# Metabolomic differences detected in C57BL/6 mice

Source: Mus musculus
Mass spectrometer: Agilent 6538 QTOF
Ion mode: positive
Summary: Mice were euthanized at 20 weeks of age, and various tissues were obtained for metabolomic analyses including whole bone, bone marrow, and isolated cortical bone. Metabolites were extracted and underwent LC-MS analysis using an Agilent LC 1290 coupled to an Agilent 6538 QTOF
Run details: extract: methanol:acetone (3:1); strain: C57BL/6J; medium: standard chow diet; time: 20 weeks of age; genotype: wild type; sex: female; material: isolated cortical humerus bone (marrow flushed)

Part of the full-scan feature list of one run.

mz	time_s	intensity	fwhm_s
259.909	216	2.3e3	26
436.856	216	2.3e3	7
761.829	216	2.1e3	25
640.812	216	2.1e3	12
912.769	216	2.0e3	12
731.337	216	1.9e3	7
1117.738	216	1.8e3	19
1022.734	216	1.8e3	12
1007.767	216	1.8e3	19
626.838	216	1.8e3	15
1042.786	216	1.7e3	19
955.771	216	1.7e3	16
250.196	216	1.7e3	35
793.777	216	1.6e3	11
725.789	216	1.5e3	11
929.760	216	1.4e3	8
1126.755	216	1.3e3	15
1211.725	216	1.2e3	16
352.890	217	5.3e3	8
592.383	217	4.9e3	8
488.867	217	4.3e3	15
582.302	217	4.0e3	8
567.833	217	3.9e3	12
600.323	217	3.8e3	12
636.391	217	2.9e3	8
776.790	217	2.8e3	14
844.779	217	2.7e3	18
818.770	217	2.7e3	12
682.803	217	2.4e3	16
886.760	217	2.1e3	15
242.277	217	1.8e3	12
752.785	217	1.7e3	8
577.863	217	1.7e3	8
144.079	217	1.6e3	19
792.768	217	1.5e3	7
1174.694	217	1.3e3	10
107.070	218	6.5e3	76
352.995	218	6.5e3	8
546.823	218	4.5e3	8
715.361	218	3.7e3	15
111.088	218	3.1e3	68
1109.666	218	2.7e3	14
614.810	218	2.5e3	7
750.783	218	2.5e3	16
611.357	218	2.4e3	10
480.834	218	2.0e3	34
248.060	218	1.5e3	29
119.123	218	1.4e3	20
628.398	220	6.2e3	11
410.847	220	5.3e3	19
460.777	220	3.3e3	19
468.807	220	3.3e3	26
342.862	220	3.2e3	30
274.876	220	3.1e3	23
536.794	220	3.1e3	25
272.178	220	3.0e3	10
526.769	220	3.0e3	11
538.794	220	2.7e3	30
722.691	220	2.7e3	22
664.740	220	2.6e3	10
618.844	220	2.5e3	10
332.833	220	2.5e3	14
627.265	220	2.4e3	7
858.666	220	2.2e3	26
790.684	220	2.2e3	7
732.720	220	2.0e3	25
724.693	220	1.9e3	18
548.818	220	1.7e3	11
266.846	221	6.0e3	12
392.792	221	4.7e3	12
402.815	221	4.4e3	8
196.860	221	4.2e3	12
400.821	221	3.9e3	23
609.304	221	3.8e3	11
138.904	221	3.3e3	11
654.708	221	3.3e3	14
458.779	221	2.8e3	14
394.786	221	2.7e3	8
528.766	221	2.7e3	18
578.691	221	2.5e3	10
508.703	221	2.5e3	12
780.653	221	2.5e3	16
380.761	221	2.4e3	8
440.717	221	2.4e3	7
452.742	221	2.4e3	12
712.667	221	2.3e3	12
584.722	221	2.2e3	16
714.664	221	2.2e3	7
840.607	221	2.1e3	12
704.631	221	2.0e3	10
838.613	221	1.9e3	11
848.637	221	1.9e3	25
1024.507	221	1.7e3	8
322.808	221	1.6e3	8
747.480	221	1.5e3	12
389.243	221	1.3e3	34
966.552	221	1.1e3	11
1006.529	221	1.1e3	15
254.821	222	5.6e3	12
264.850	222	5.5e3	12
